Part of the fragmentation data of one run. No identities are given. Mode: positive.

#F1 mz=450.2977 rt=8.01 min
# mz|I(rel)
95.0880|5.1
99.0473|7.9
109.0988|14.0
123.1164|7.4
153.0945|4.7
165.1240|6.8
184.0687|8.3
188.0628|8.0
307.2614|100.0
308.2644|29.3

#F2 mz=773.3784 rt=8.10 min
# mz|I(rel)
103.0733|4.6
133.0849|4.7
147.0489|13.7
149.0419|4.9
184.0722|78.3
205.1462|9.6
358.0768|4.7
359.0670|4.8
628.5240|6.0
773.3776|100.0

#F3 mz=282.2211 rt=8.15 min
# mz|I(rel)
93.0567|10.8
134.0967|100.0
135.0959|10.8
207.8825|6.7
208.8809|7.5
210.1307|22.9
211.1338|30.8
225.8938|6.2
228.8981|13.1
282.2246|87.5

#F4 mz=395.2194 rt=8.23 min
# mz|I(rel)
130.9997|28.5
148.9613|32.0
170.9944|28.1
173.0120|38.8
174.9899|100.0
176.9850|41.9
177.0047|37.3
189.0057|63.4
191.0023|23.6
203.0208|22.5

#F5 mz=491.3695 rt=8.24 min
# mz|I(rel)
95.0859|3.8
145.0147|5.4
191.0122|4.7
217.0373|5.5
224.8797|4.7
251.0541|4.1
307.1115|6.5
363.1726|11.5
491.3667|100.0

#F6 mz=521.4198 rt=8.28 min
# mz|I(rel)
91.0556|9.2
101.0574|6.1
111.0435|10.1
118.0732|6.6
163.1464|11.1
184.0713|100.0
195.0604|6.4
205.1559|7.2
223.1333|9.0
251.1990|7.9

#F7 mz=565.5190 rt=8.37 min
# mz|I(rel)
121.0974|6.9
165.0867|10.7
175.0059|5.7
184.0718|17.1
247.1601|14.3
265.2534|6.4
266.2587|5.5
339.2492|100.0
340.2485|20.9
563.4255|17.4

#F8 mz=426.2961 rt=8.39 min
# mz|I(rel)
123.0542|100.0
124.0532|3.6
126.0277|6.2
135.0776|3.6
144.0384|11.3
179.0329|3.3
188.0654|36.7
189.0685|6.8
283.2680|5.9
284.2644|3.9

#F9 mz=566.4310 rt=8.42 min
# mz|I(rel)
166.9872|24.4
208.9972|23.7
241.0238|54.2
341.3055|71.3
377.2222|22.9
415.2343|31.8
430.2464|21.6
433.2448|100.0
434.2441|28.0
435.2422|58.7

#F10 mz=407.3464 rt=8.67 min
# mz|I(rel)
124.9981|12.2
184.0727|100.0
185.0755|7.6
262.2561|5.9
263.2481|5.1
264.2672|40.9
265.2702|9.5

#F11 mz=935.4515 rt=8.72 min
# mz|I(rel)
146.0684|3.0
147.0501|13.9
148.0502|3.0
149.0406|3.1
184.0738|4.3
191.0721|4.6
206.0513|4.8
305.9803|56.0
306.9804|4.2
935.4490|100.0

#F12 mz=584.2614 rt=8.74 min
# mz|I(rel)
211.0898|1.4
227.1172|4.1
269.1050|2.2
271.1075|3.0
271.1408|2.8
286.1297|19.1
287.1347|4.3
299.1386|100.0
300.1418|16.9
584.2609|2.2

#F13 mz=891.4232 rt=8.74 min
# mz|I(rel)
143.1086|3.0
145.0690|3.2
147.0483|9.3
149.0468|3.7
184.0716|6.3
284.0009|7.5
285.0018|3.6
341.3269|3.7
627.5370|4.5
891.4225|100.0

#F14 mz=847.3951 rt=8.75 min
# mz|I(rel)
124.9995|4.4
147.0441|5.1
149.0439|2.3
184.0729|71.1
185.0798|4.3
191.0728|5.3
192.0741|2.5
193.0670|2.1
371.1146|2.3
847.3954|100.0

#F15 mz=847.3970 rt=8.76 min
# mz|I(rel)
124.9999|3.0
133.0853|2.6
144.0787|2.3
145.0682|5.9
147.0426|4.4
184.0721|99.7
185.0725|8.5
189.0915|2.4
192.0636|2.7
847.3985|100.0

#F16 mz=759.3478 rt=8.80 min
# mz|I(rel)
145.0643|5.0
149.0422|5.1
184.0728|100.0
185.0787|4.9
191.0671|4.1
759.3396|86.8

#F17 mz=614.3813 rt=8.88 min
# mz|I(rel)
138.0542|47.6
139.0570|7.8
144.0610|6.3
168.0667|16.9
204.0878|15.5
252.2678|7.2
264.2671|100.0
265.2686|18.2
282.2758|14.6
339.2476|5.8

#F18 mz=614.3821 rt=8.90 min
# mz|I(rel)
126.0530|12.4
138.0538|79.1
168.0671|11.2
186.0739|10.9
223.0637|7.3
252.2641|14.2
264.2669|100.0
265.2722|20.8
282.2790|12.4
337.2356|10.7

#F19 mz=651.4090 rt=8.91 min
# mz|I(rel)
184.0745|77.4
265.0336|4.9
355.0722|4.6
427.2171|4.4
595.3363|5.1
595.3642|7.3
649.4053|11.0
651.4095|100.0

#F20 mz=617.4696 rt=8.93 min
# mz|I(rel)
138.0549|42.7
264.2672|73.1
265.2701|47.5
337.2350|100.0
338.2357|29.1
339.2443|33.9
393.9807|26.4
475.9840|38.7
478.0019|43.5
540.0085|75.5

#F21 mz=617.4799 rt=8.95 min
# mz|I(rel)
138.0534|16.2
264.2646|31.8
337.2306|20.2
339.2513|26.0
415.9724|22.8
475.9880|16.1
477.9831|18.9
540.0010|60.5
558.0119|20.5
617.4810|100.0

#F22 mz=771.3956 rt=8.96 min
# mz|I(rel)
133.0828|11.3
145.0676|18.2
147.0477|36.2
184.0731|100.0
185.0792|8.4
195.0527|14.8
221.1345|6.6
225.0411|8.6
235.0963|7.5
679.9915|6.4

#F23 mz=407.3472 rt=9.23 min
# mz|I(rel)
86.0921|1.8
104.1025|2.1
124.9993|9.3
184.0354|1.9
184.0724|100.0
185.0743|10.2
262.2518|7.0
264.0262|1.7
264.2675|53.4
265.2688|11.3

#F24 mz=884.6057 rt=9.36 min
# mz|I(rel)
133.0864|1.2
145.0667|1.0
147.0441|2.2
184.0708|4.3
185.0769|1.7
283.0187|1.9
283.9993|2.5
627.5302|3.0
881.3834|1.3
884.6071|100.0

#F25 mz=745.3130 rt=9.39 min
# mz|I(rel)
147.1187|4.4
184.0730|47.4
237.9196|4.6
239.0966|6.4
251.0903|4.8
275.0376|4.4
301.2671|4.8
603.5290|6.0
743.5190|4.5
745.3096|100.0

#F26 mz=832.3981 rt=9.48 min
# mz|I(rel)
184.0724|100.0
185.0754|7.4
186.0814|5.8
190.0803|3.6
191.0726|14.4
359.0251|3.5
652.5922|8.5
653.6096|8.4
776.5832|14.6

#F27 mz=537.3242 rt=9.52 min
# mz|I(rel)
253.0443|68.9
254.0444|14.6
264.2702|10.4
282.2760|24.5
283.2843|8.9
309.1043|100.0
310.1083|13.9
365.1661|63.7
366.1736|11.6
499.2651|10.4

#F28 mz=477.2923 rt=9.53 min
# mz|I(rel)
147.1165|12.4
207.1394|6.9
253.0409|100.0
254.0412|6.1
271.0605|10.2
307.1170|6.5
309.0991|38.0
310.1079|8.9
363.1622|6.8
365.1611|14.8

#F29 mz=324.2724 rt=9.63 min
# mz|I(rel)
101.0436|7.1
126.0363|7.3
127.0401|20.1
140.0511|8.1
282.2183|9.1
290.2843|8.4
292.3015|7.3
309.2452|29.8
310.2446|8.4
324.2690|100.0

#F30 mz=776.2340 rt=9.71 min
# mz|I(rel)
184.0727|35.7
223.0639|27.9
225.0438|21.0
285.0088|29.8
299.0624|48.8
300.0584|19.1
355.0679|100.0
356.0679|27.0
359.0294|48.4
373.0836|15.1

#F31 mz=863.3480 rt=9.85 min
# mz|I(rel)
119.0592|4.7
147.0474|11.9
189.0929|5.9
264.2707|13.4
282.2868|6.8
285.0213|4.2
520.5070|4.4
863.3557|100.0

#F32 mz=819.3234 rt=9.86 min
# mz|I(rel)
147.0482|10.7
184.0718|79.4
185.0795|11.2
186.0772|5.1
355.0758|5.5
372.0333|4.4
503.2083|4.4
819.3265|100.0

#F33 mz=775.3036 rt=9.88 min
# mz|I(rel)
184.0744|36.6
189.0986|4.4
344.9741|6.1
355.0711|9.1
371.0922|4.1
462.7223|4.2
775.3007|100.0

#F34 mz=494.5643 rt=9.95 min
# mz|I(rel)
187.0343|5.7
236.2338|16.9
242.2940|3.9
252.2617|3.7
264.2680|7.4
270.3201|8.5
494.5631|100.0

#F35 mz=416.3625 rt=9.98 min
# mz|I(rel)
122.0710|3.6
123.0804|6.3
149.0936|3.8
150.0665|19.0
151.0746|100.0
152.0777|7.7
177.0914|12.8
191.1057|27.0
205.1198|5.6
416.3622|12.9

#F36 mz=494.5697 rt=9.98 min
# mz|I(rel)
187.0383|5.5
236.2355|10.8
267.1475|5.3
494.5644|100.0

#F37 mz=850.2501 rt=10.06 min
# mz|I(rel)
184.0720|22.5
223.0613|21.5
285.0103|26.1
299.0634|37.6
355.0697|100.0
356.0739|36.3
357.0627|20.1
359.0254|41.5
371.1014|20.9
373.0772|20.3

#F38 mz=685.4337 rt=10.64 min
# mz|I(rel)
190.8720|0.9
496.2867|1.1
531.2953|0.8
685.4277|100.0

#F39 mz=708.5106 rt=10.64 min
# mz|I(rel)
383.1443|8.8
439.1985|9.1
495.2686|90.5
496.2673|16.1
551.3251|100.0
552.3300|27.4
607.3880|75.2
608.3908|25.4
663.4515|39.5
664.4601|27.8

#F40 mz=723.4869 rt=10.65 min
# mz|I(rel)
495.2656|54.6
496.2663|14.9
551.3263|54.2
552.3292|18.8
607.3876|33.1
608.3916|14.6
663.4439|20.4
664.4547|15.7
685.4324|100.0
686.4396|20.4

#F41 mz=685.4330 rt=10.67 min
# mz|I(rel)
685.2579|0.5
685.4331|100.0

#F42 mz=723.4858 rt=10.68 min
# mz|I(rel)
495.2640|59.2
496.2685|22.5
551.3262|61.2
552.3317|20.8
607.3889|49.4
608.3937|16.2
663.4510|23.3
664.4556|12.5
685.4348|100.0
686.4374|22.8

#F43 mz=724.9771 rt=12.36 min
# mz|I(rel)
582.0194|11.0
602.0242|10.8
681.9571|14.1
683.9501|20.9
701.9616|100.0
702.9644|12.0
703.9617|43.6
711.9547|14.3
713.9527|8.0
724.9713|8.6

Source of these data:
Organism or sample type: Homo sapiens
MS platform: maXis
Material: plasma
Title: S aureus infection biomarkers
